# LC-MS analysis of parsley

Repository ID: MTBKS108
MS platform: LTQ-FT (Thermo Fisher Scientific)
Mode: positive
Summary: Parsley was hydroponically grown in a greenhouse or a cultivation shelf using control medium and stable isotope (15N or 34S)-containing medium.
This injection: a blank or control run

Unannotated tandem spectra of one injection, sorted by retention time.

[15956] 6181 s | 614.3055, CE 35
595.563:100%
567.536:75%
596.585:71%
568.689:35%
372.375:27%
371.308:22%
415.382:18%
582.344:18%
597.463:14%
525.483:12%
539.324:11%
335.102:11%
509.802:11%
550.438:10%
283.186:10%
564.475:9%
520.895:9%
554.499:9%
327.184:8%
394.435:8%
551.307:8%
578.504:8%

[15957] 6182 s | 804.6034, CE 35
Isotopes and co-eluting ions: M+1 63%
591.345:100%
786.898:33%
785.945:28%
748.129:26%
758.679:17%
744.822:15%
787.774:14%
551.318:12%
353.102:12%
743.865:11%
590.629:11%
396.958:10%
732.659:9%
491.579:8%
547.273:8%
435.323:8%
519.325:7%
629.657:6%
673.930:6%
432.826:6%
265.171:6%
671.932:5%

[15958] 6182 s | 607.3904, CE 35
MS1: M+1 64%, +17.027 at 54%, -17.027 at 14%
551.393:100%
495.391:36%
588.578:16%
589.488:15%
547.453:5%
561.543:5%
545.799:3%
549.430:3%
309.365:2%

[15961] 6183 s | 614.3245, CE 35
595.570:100%
567.675:81%
596.575:66%
568.634:53%
371.206:46%
372.360:39%
307.366:32%
550.274:32%
577.400:20%
557.480:19%
555.551:19%
569.505:17%
415.354:15%
563.796:15%
525.531:15%
279.137:14%
427.479:12%
467.343:12%
553.254:12%
552.306:12%
519.169:11%
176.984:11%

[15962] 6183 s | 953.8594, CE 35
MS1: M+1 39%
936.775:100%
937.923:22%
934.905:9%
698.536:9%
699.552:6%
431.517:6%
895.874:6%
697.519:5%
671.546:5%
702.874:4%
450.341:4%
889.968:4%
909.065:3%
893.725:3%
650.817:3%
683.805:3%
917.097:3%
823.904:3%
840.005:3%
785.705:3%
724.098:3%
685.835:3%

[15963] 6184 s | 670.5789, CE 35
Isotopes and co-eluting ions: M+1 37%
625.573:100%
653.524:56%
613.120:48%
662.811:39%
583.625:21%
611.730:19%
626.542:18%
571.652:15%
397.269:14%
654.459:14%
652.773:13%
506.135:11%
445.433:11%
509.871:11%
599.316:10%
363.348:10%
454.798:9%
389.374:9%
513.141:8%
422.370:8%
421.508:8%
557.119:8%

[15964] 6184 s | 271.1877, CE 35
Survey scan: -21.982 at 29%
253.151:100%
229.038:27%
197.188:23%
243.160:22%
254.309:20%
214.845:17%
165.028:11%
123.135:10%
213.155:10%
211.225:10%
230.005:10%
201.185:9%
146.916:9%
171.200:7%
159.203:6%
225.173:6%
226.278:6%
195.232:6%
209.244:5%
194.142:5%
188.122:5%
136.884:5%

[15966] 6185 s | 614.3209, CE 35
595.383:100%
596.335:92%
567.678:66%
597.333:40%
553.542:38%
568.582:37%
371.094:29%
277.210:28%
577.591:28%
550.429:27%
335.181:26%
415.509:22%
569.576:20%
578.756:20%
551.442:18%
557.119:17%
570.754:15%
469.272:15%
525.424:15%
510.593:14%
555.590:14%
564.332:14%

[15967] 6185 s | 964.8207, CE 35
945.891:100%
948.004:41%
946.794:34%
928.895:27%
914.322:21%
905.998:21%
846.408:21%
683.489:18%
824.118:17%
905.309:16%
796.482:16%
864.416:15%
579.055:15%
501.335:15%
684.484:14%
840.583:14%
929.877:14%
851.044:14%
662.559:13%
625.670:13%
712.983:12%
805.412:12%

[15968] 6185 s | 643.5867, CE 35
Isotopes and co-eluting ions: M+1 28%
626.481:100%
627.347:57%
625.597:40%
612.242:19%
327.343:19%
599.688:18%
585.685:18%
555.292:13%
598.424:12%
459.388:12%
563.141:10%
457.351:10%
211.976:9%
584.524:9%
608.656:8%
581.420:8%
422.420:8%
609.554:8%
523.446:7%
500.879:7%
416.480:7%
313.357:7%

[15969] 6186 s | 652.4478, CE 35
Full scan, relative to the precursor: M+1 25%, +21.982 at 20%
607.442:100%
633.651:35%
634.632:17%
551.334:15%
635.469:4%
620.516:4%
595.397:3%
589.655:3%
588.674:2%
615.521:2%
605.361:2%
563.556:2%
608.539:2%
428.416:2%
592.835:2%

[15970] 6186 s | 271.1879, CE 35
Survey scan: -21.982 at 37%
253.123:100%
197.160:29%
254.104:20%
235.107:19%
213.168:19%
224.909:12%
215.189:12%
243.055:10%
227.158:10%
146.993:9%
158.206:9%
226.150:9%
94.965:9%
211.106:9%
195.004:9%
110.860:8%
177.133:8%
123.084:8%
248.007:7%
188.912:7%
152.943:6%
88.083:6%

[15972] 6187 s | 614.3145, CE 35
595.533:100%
567.490:78%
596.422:64%
568.508:63%
555.586:33%
597.293:32%
371.308:32%
441.104:21%
564.062:20%
307.286:19%
277.206:19%
509.444:18%
532.489:16%
553.446:15%
483.358:15%
578.539:14%
546.513:14%
415.448:13%
297.069:13%
557.545:13%
381.154:12%
219.133:12%

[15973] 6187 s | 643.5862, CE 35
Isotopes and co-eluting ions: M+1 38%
626.529:100%
627.541:51%
327.310:48%
625.770:47%
599.557:29%
598.543:19%
585.706:17%
459.394:16%
581.370:13%
331.398:13%
283.148:13%
389.255:13%
583.484:13%
609.782:12%
586.666:11%
253.318:11%
612.347:10%
584.562:10%
608.809:10%
560.912:10%
613.630:10%
415.855:10%

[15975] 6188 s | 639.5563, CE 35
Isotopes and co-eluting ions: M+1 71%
607.337:100%
621.618:62%
620.921:53%
608.374:51%
389.331:27%
407.167:15%
593.152:11%
369.248:9%
406.442:9%
551.299:9%
575.470:8%
589.346:8%
611.386:7%
253.154:6%
579.166:6%
580.038:6%
311.269:6%
313.085:6%
557.620:5%
451.419:4%
603.498:4%
577.699:4%

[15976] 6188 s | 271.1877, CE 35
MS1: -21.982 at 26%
253.205:100%
215.138:26%
240.249:24%
254.128:24%
197.187:23%
173.181:18%
186.933:17%
157.183:17%
213.092:16%
201.208:16%
211.157:13%
157.981:12%
243.080:12%
230.114:11%
189.195:10%
123.100:10%
229.037:9%
197.958:7%
149.095:7%
174.853:7%
215.969:6%
137.106:6%

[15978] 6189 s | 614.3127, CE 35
596.456:100%
595.511:98%
567.548:68%
568.499:37%
597.344:22%
277.282:19%
553.493:18%
577.482:18%
371.360:18%
331.350:18%
532.731:15%
570.523:15%
467.393:14%
395.235:14%
431.263:14%
411.660:13%
525.399:12%
343.299:11%
473.530:11%
546.250:11%
510.607:10%
569.642:10%

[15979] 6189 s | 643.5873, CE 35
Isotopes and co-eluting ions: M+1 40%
626.567:100%
625.599:90%
327.254:68%
585.612:36%
599.547:33%
627.672:32%
335.403:30%
608.686:27%
528.051:22%
612.747:16%
341.235:16%
587.611:16%
332.319:15%
581.162:14%
557.362:14%
515.937:13%
583.280:12%
499.299:12%
522.161:12%
209.086:11%
586.447:11%
411.251:10%

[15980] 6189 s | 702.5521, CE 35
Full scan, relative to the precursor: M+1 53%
683.581:100%
684.699:67%
643.714:49%
449.084:34%
685.403:33%
641.662:30%
639.856:21%
389.370:20%
654.108:20%
666.655:20%
447.326:17%
665.962:15%
497.454:15%
567.229:14%
406.413:14%
601.483:14%
656.101:14%
658.541:13%
585.858:13%
672.817:12%
361.145:12%
472.300:11%

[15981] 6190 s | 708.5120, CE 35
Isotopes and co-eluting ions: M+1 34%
561.463:100%
689.756:35%
562.573:23%
593.581:16%
690.616:10%
465.651:7%
663.040:7%
575.491:6%
532.723:6%
395.255:5%
335.217:5%
578.592:5%
293.308:5%
549.663:4%
445.474:4%
447.513:4%
648.739:4%
673.773:4%
631.701:3%
605.473:3%
676.403:3%
523.711:3%

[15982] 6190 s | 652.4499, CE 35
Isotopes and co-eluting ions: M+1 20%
607.418:100%
633.667:49%
634.662:18%
551.305:14%
635.526:7%
588.459:5%
594.489:5%
591.625:4%
309.331:4%
593.267:4%
589.522:4%
423.193:4%
403.417:3%
477.485:3%
620.519:3%
421.201:3%
595.385:3%
296.156:3%
531.469:3%
463.519:2%
519.528:2%
521.461:2%

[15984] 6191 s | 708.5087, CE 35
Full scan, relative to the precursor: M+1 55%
561.572:100%
689.729:60%
690.640:35%
562.552:23%
575.507:20%
593.679:17%
560.239:17%
549.539:12%
393.320:11%
550.582:11%
576.714:11%
535.578:9%
663.448:9%
672.644:7%
671.802:7%
649.862:6%
436.395:6%
493.390:5%
517.444:5%
664.599:5%
461.369:5%
467.302:4%

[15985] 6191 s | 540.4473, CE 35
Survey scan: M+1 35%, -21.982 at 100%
327.228:100%
522.722:49%
523.444:20%
521.764:14%
283.295:9%
270.244:6%
239.194:5%
508.885:5%
512.454:5%
477.498:4%
278.963:4%
507.907:4%
221.028:4%
494.877:3%
452.409:3%
288.243:3%
450.506:3%
177.154:3%
377.299:2%
491.340:2%
484.589:2%
223.144:2%

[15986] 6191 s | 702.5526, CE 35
683.829:100%
684.688:54%
643.613:53%
665.868:30%
641.427:29%
656.382:28%
597.620:26%
433.498:25%
575.789:25%
685.682:20%
659.756:19%
655.352:18%
448.678:17%
331.402:17%
531.353:16%
657.651:16%
463.243:15%
509.696:15%
673.801:14%
658.529:14%
623.072:13%
671.368:13%

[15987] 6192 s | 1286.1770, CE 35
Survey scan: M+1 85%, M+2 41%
1005.728:100%
1269.028:79%
1004.794:78%
1200.119:56%
1243.730:53%
1031.410:48%
1118.910:46%
1241.228:40%
965.680:40%
1229.531:38%
1076.011:37%
1021.625:36%
1226.084:32%
681.445:31%
1002.848:25%
1126.459:24%
1082.941:23%
531.589:23%
742.771:22%
1089.828:21%
1172.867:21%
1007.920:18%

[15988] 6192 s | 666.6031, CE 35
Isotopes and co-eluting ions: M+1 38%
650.653:100%
649.700:68%
623.905:56%
651.872:39%
441.142:23%
457.379:23%
624.779:22%
611.292:21%
465.721:20%
311.383:20%
416.256:19%
626.384:17%
631.698:17%
597.195:17%
283.320:16%
642.422:16%
511.743:15%
510.456:14%
466.350:14%
509.856:14%
407.148:13%
652.762:13%

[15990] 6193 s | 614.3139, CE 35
567.694:100%
595.595:94%
596.517:74%
568.612:40%
564.389:26%
555.532:22%
550.427:21%
551.656:21%
277.251:19%
371.101:19%
372.262:18%
433.500:14%
373.214:14%
577.770:14%
366.782:14%
533.228:13%
525.495:13%
497.504:13%
455.294:13%
553.654:13%
594.915:12%
510.555:12%

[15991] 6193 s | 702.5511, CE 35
684.761:100%
683.735:92%
643.677:30%
656.753:27%
625.592:22%
685.608:21%
448.684:21%
657.889:18%
655.700:17%
631.327:17%
419.448:16%
389.355:15%
572.080:15%
518.334:15%
493.405:15%
659.767:14%
447.194:14%
460.485:14%
543.623:14%
612.260:13%
390.217:12%
644.643:12%

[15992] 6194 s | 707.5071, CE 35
561.535:100%
689.618:60%
690.650:24%
593.542:16%
562.633:13%
436.418:8%
393.329:8%
661.898:8%
560.736:7%
520.674:7%
575.302:7%
547.737:6%
607.572:6%
351.131:6%
321.295:5%
622.650:5%
392.212:5%
519.466:5%
662.840:4%
663.507:4%
594.575:4%
337.235:4%

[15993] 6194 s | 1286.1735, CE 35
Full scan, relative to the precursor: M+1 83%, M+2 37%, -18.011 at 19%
1005.903:100%
1071.936:49%
1031.458:46%
1242.177:38%
1240.176:37%
1269.053:35%
836.049:33%
467.477:32%
1095.258:31%
1270.297:31%
730.019:28%
638.428:25%
1243.029:25%
966.899:23%
649.315:23%
1241.533:23%
1253.920:22%
682.288:21%
754.461:21%
956.517:20%
1076.095:20%
948.560:20%

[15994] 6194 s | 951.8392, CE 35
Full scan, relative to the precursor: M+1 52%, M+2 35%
935.879:100%
891.834:18%
933.895:15%
933.169:14%
697.539:10%
893.997:6%
431.113:5%
663.680:5%
679.414:5%
759.526:5%
683.214:5%
695.462:5%
808.549:4%
807.669:4%
625.841:4%
921.257:4%
657.805:4%
599.622:4%
864.144:4%
563.171:4%
639.680:4%
433.300:4%

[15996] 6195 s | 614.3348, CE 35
595.592:100%
567.569:77%
596.505:75%
568.525:50%
581.968:25%
509.389:22%
425.356:20%
597.326:19%
372.319:19%
539.599:19%
532.399:18%
371.403:17%
555.586:15%
525.526:15%
441.279:15%
533.478:14%
550.241:12%
293.222:11%
479.345:11%
511.943:11%
463.307:11%
383.254:11%

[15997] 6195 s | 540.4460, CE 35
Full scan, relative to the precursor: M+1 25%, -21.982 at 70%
327.297:100%
522.510:43%
523.368:31%
521.467:11%
288.348:5%
504.522:5%
270.198:4%
479.539:4%
494.422:4%
495.191:3%
459.289:3%
451.425:3%
512.820:3%
367.199:3%
357.243:3%
509.002:3%
177.121:3%
296.223:3%
480.394:3%
460.563:2%
309.206:2%
340.330:2%

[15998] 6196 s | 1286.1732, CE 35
1268.412:100%
654.867:76%
489.436:70%
1130.252:69%
713.588:66%
956.428:50%
1186.183:49%
1270.008:49%
817.489:48%
1269.205:40%
1052.095:38%
1223.623:38%
1251.105:36%
1183.934:30%
1242.392:27%
501.803:23%
1196.241:22%
1249.910:22%
915.833:22%
463.186:21%
527.791:21%
1155.756:16%

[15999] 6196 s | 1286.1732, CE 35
1286.170:100%
1006.048:58%
1068.882:43%
1268.797:36%
836.171:35%
1240.998:32%
1260.645:28%
1191.620:24%
1144.425:21%
1078.103:21%
787.462:19%
896.240:18%
1262.471:16%
845.648:16%
1199.223:16%
991.878:15%
1242.978:15%
673.366:15%
972.648:14%
1087.975:14%
1250.112:14%
1063.856:13%

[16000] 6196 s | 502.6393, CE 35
305.253:100%
306.218:77%
484.472:70%
485.402:60%
457.185:38%
471.285:26%
445.306:22%
456.052:18%
444.526:17%
439.342:13%
381.394:13%
301.272:12%
458.508:11%
307.237:10%
470.401:10%
486.506:10%
223.120:10%
442.063:10%
427.729:9%
467.420:9%
362.258:9%
328.387:9%

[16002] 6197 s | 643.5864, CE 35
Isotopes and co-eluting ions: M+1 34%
625.338:100%
415.358:33%
335.414:31%
624.428:27%
389.935:23%
626.113:23%
583.421:20%
433.117:18%
626.784:16%
597.552:14%
469.490:12%
596.628:11%
598.393:10%
580.682:9%
569.408:9%
593.571:9%
575.561:9%
585.597:9%
599.484:8%
571.608:8%
485.556:8%
561.441:8%

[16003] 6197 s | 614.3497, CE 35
567.564:100%
596.377:89%
595.601:70%
568.496:42%
307.231:32%
555.066:27%
553.510:22%
509.492:21%
578.418:17%
415.305:17%
460.834:15%
597.301:15%
577.462:15%
525.385:13%
569.618:13%
539.535:12%
550.669:11%
549.991:11%
331.382:11%
514.505:11%
557.506:10%
351.318:10%

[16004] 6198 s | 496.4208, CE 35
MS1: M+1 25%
440.347:100%
478.409:39%
283.287:36%
479.098:17%
465.141:16%
451.443:12%
450.448:7%
460.258:7%
328.215:7%
438.092:7%
336.058:7%
382.413:6%
455.059:6%
477.491:5%
439.360:5%
380.390:4%
368.345:4%
436.363:4%
395.244:3%
393.426:3%
408.922:3%
433.418:3%

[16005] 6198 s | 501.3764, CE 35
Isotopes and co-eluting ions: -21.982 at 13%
305.231:100%
483.426:7%
306.158:5%
455.405:4%
457.060:4%
482.528:3%
425.374:3%
443.378:3%
471.316:3%
427.259:3%
294.889:3%
484.448:3%
469.550:3%
275.345:2%
458.454:2%
465.350:2%
444.402:2%

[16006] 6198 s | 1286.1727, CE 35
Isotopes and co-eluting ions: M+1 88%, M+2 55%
1267.388:100%
1170.321:71%
993.560:41%
661.572:34%
1005.029:33%
1036.822:31%
971.578:30%
1178.126:28%
1196.444:26%
841.966:26%
966.929:25%
1026.327:23%
998.365:22%
1241.163:21%
475.381:20%
1240.029:20%
1157.585:18%
611.967:16%
1197.165:15%
1126.026:14%
616.841:14%
1011.746:14%

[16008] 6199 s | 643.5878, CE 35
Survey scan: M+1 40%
625.555:100%
624.885:58%
626.582:32%
596.777:22%
335.358:19%
312.369:18%
597.593:17%
583.904:17%
585.378:16%
593.516:15%
561.301:15%
510.281:12%
415.344:12%
611.510:10%
371.173:8%
471.406:8%
556.788:8%
313.381:8%
323.187:8%
393.430:8%
338.685:8%
529.380:7%

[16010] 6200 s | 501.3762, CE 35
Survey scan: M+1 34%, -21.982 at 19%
305.227:100%
482.887:12%
443.445:11%
483.573:10%
442.499:6%
484.366:6%
455.458:5%
306.300:5%
458.469:5%
429.352:4%
457.336:4%
369.270:4%
397.490:4%
209.011:3%
473.332:3%
401.229:3%
301.074:3%
413.369:3%
459.734:3%
195.067:3%
329.327:3%
303.216:3%

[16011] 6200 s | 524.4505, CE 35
283.108:100%
506.474:15%
482.667:9%
478.487:8%
479.317:8%
507.532:4%
468.409:4%
432.168:3%
270.846:3%
464.220:3%
469.272:3%
466.468:3%
286.685:3%
461.295:2%
493.568:2%
234.284:2%
465.452:2%
491.946:2%
221.111:2%
405.791:2%
242.305:2%

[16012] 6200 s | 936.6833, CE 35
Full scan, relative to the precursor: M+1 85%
919.456:100%
917.805:47%
900.588:20%
875.641:17%
723.305:16%
528.873:15%
853.831:15%
918.556:14%
893.825:12%
868.664:11%
736.782:10%
503.539:10%
877.854:10%
891.058:9%
901.461:9%
691.483:9%
743.340:9%
830.685:8%
764.885:8%
397.291:8%
647.910:8%
776.964:8%

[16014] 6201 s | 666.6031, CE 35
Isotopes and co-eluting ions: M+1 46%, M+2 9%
648.752:100%
649.668:31%
495.690:20%
520.461:19%
578.530:19%
647.971:16%
607.628:16%
636.701:12%
349.276:12%
324.344:12%
508.473:11%
307.282:11%
435.387:10%
620.952:10%
409.717:10%
541.662:10%
398.865:9%
536.290:8%
619.249:8%
595.270:8%
481.448:7%
609.631:7%

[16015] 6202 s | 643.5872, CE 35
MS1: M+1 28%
625.672:100%
624.904:81%
415.164:44%
585.459:32%
433.211:28%
626.541:27%
596.929:26%
583.607:25%
575.590:22%
597.973:22%
567.027:20%
509.432:18%
565.499:17%
555.572:15%
593.386:15%
371.240:14%
610.868:14%
607.703:13%
527.604:13%
530.636:13%
543.482:12%
425.300:12%

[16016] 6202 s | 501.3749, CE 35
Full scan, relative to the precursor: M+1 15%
305.261:100%
483.464:14%
482.668:11%
455.246:8%
306.233:7%
341.325:7%
441.395:5%
319.300:4%
469.408:3%
465.248:3%
397.363:3%
438.011:3%
313.364:3%
427.275:3%
484.448:3%
456.669:3%
223.080:3%
309.336:3%
351.152:2%
369.284:2%
344.660:2%
355.440:2%

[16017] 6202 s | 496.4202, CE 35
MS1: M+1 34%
283.186:100%
478.435:88%
440.240:46%
479.316:25%
438.448:13%
465.295:12%
451.253:11%
177.093:11%
454.503:9%
416.670:8%
439.246:8%
436.455:7%
450.090:6%
410.330:6%
408.376:6%
243.047:6%
468.307:5%
384.450:5%
296.320:5%
357.295:5%
364.084:4%
456.048:3%

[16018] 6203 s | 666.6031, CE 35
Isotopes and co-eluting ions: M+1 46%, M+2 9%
650.647:100%
623.566:77%
649.786:52%
640.673:32%
622.865:30%
651.677:24%
557.474:22%
367.410:21%
625.483:20%
565.700:19%
639.964:19%
632.654:17%
345.379:17%
337.245:17%
607.703:16%
357.998:16%
566.727:15%
612.595:14%
580.780:13%
485.479:13%
626.361:13%
611.521:13%

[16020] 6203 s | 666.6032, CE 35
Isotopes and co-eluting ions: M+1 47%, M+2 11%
648.795:100%
647.749:41%
592.473:21%
520.243:20%
554.384:16%
649.557:16%
578.599:15%
245.276:14%
606.727:14%
451.377:13%
186.968:13%
311.215:13%
630.791:12%
336.671:11%
607.775:11%
606.030:10%
344.404:10%
560.596:10%
414.437:9%
617.200:9%
481.677:9%
452.418:8%

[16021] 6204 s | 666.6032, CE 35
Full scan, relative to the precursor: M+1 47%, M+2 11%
649.721:100%
649.011:46%
465.102:24%
579.408:22%
625.328:22%
593.596:20%
611.696:18%
493.369:16%
621.760:16%
609.627:15%
399.736:14%
511.434:14%
601.771:13%
325.855:13%
482.109:13%
389.308:12%
650.870:12%
585.592:12%
653.042:11%
455.036:11%
565.358:11%
607.847:10%

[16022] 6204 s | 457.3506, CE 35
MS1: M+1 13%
261.230:100%
439.419:27%
411.245:18%
207.084:11%
315.218:11%
401.343:10%
425.377:10%
369.267:7%
421.210:7%
440.375:6%
407.241:6%
344.803:6%
393.080:5%
408.390:5%
413.357:4%
221.187:4%
397.203:4%
345.420:4%
325.195:4%
328.915:4%
262.233:4%
383.345:4%

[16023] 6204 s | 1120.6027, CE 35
1101.840:100%
1020.002:79%
1045.764:58%
1018.896:56%
1103.274:48%
871.791:47%
811.833:42%
999.672:39%
694.873:36%
1062.863:36%
920.652:34%
809.637:32%
793.509:31%
1006.578:31%
1021.117:30%
559.544:29%
865.225:28%
1084.125:27%
753.831:26%
1076.363:25%
1085.891:25%
785.085:25%

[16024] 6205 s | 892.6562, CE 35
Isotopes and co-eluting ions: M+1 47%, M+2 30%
875.525:100%
679.426:28%
874.268:24%
831.615:15%
873.467:12%
639.354:12%
828.503:11%
329.192:10%
869.928:10%
851.912:8%
845.655:7%
751.900:6%
735.255:6%
265.150:6%
537.178:6%
860.815:6%
771.524:5%
842.850:5%
856.435:5%
847.551:5%
778.685:5%
577.623:5%

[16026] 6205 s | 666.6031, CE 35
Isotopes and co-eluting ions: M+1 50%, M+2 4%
648.575:100%
649.416:62%
554.482:41%
631.574:29%
441.665:26%
610.509:24%
388.279:23%
496.866:21%
456.486:21%
608.454:20%
381.297:19%
453.421:19%
296.350:19%
469.166:18%
442.835:18%
323.673:17%
467.495:17%
621.002:16%
444.359:16%
413.707:16%
548.426:15%
438.137:15%

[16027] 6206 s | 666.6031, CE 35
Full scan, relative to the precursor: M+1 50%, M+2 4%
649.626:100%
311.335:37%
631.664:30%
465.128:25%
648.813:25%
479.290:20%
609.585:20%
611.408:18%
639.212:18%
579.366:17%
625.611:16%
624.678:15%
621.362:14%
438.430:14%
564.968:13%
610.662:12%
650.711:11%
407.151:10%
613.683:9%
296.158:9%
580.625:9%
465.730:9%

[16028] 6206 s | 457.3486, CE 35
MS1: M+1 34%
261.130:100%
439.358:25%
438.416:11%
207.043:10%
440.234:10%
425.207:8%
262.152:7%
411.273:6%
325.227:6%
413.339:4%
401.476:4%
315.239:4%
426.369:4%
393.367:4%
383.229:3%
255.139:3%
421.297:3%
369.177:3%
402.458:3%
311.217:3%
374.789:3%
309.250:2%

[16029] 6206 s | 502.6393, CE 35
484.432:100%
306.316:61%
305.230:56%
485.177:22%
441.770:18%
453.434:16%
466.660:14%
446.545:13%
435.158:13%
424.879:12%
457.232:12%
444.510:10%
393.215:9%
474.669:9%
375.259:9%
261.289:8%
307.291:7%
471.472:7%
430.298:7%
287.164:7%
273.085:7%
405.336:6%

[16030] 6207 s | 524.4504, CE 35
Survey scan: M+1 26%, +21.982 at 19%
283.161:100%
506.589:35%
479.032:26%
482.737:15%
505.555:11%
299.371:7%
451.934:5%
464.840:5%
271.287:5%
466.130:3%
273.312:3%
177.112:3%
375.342:2%
461.402:2%
500.087:2%
392.266:2%

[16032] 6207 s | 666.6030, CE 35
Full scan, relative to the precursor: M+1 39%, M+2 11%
649.591:100%
465.404:28%
648.949:20%
607.570:20%
457.680:15%
621.785:13%
623.593:13%
650.833:12%
565.386:12%
610.388:12%
428.464:11%
264.977:10%
446.838:10%
467.449:9%
407.683:9%
609.530:9%
625.955:9%
640.400:9%
383.671:9%
622.637:8%
554.520:8%
587.465:8%

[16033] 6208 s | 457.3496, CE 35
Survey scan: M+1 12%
261.100:100%
439.329:22%
401.385:9%
438.419:9%
262.219:8%
411.268:7%
397.126:6%
369.196:4%
440.313:4%
207.180:4%
407.364:4%
393.289:4%
251.254:4%
421.029:4%
383.249:3%
425.110:3%
237.201:3%
426.102:3%
205.083:3%
323.321:3%
429.700:2%
399.320:2%

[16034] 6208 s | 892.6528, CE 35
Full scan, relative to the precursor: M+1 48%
875.343:100%
831.535:25%
873.691:23%
679.342:13%
352.998:13%
832.743:11%
847.784:7%
309.144:7%
851.226:7%
846.899:6%
328.979:6%
804.465:6%
851.987:6%
845.947:5%
829.618:5%
397.310:5%
523.408:5%
601.630:5%
856.228:4%
664.130:4%
658.850:4%
541.371:4%
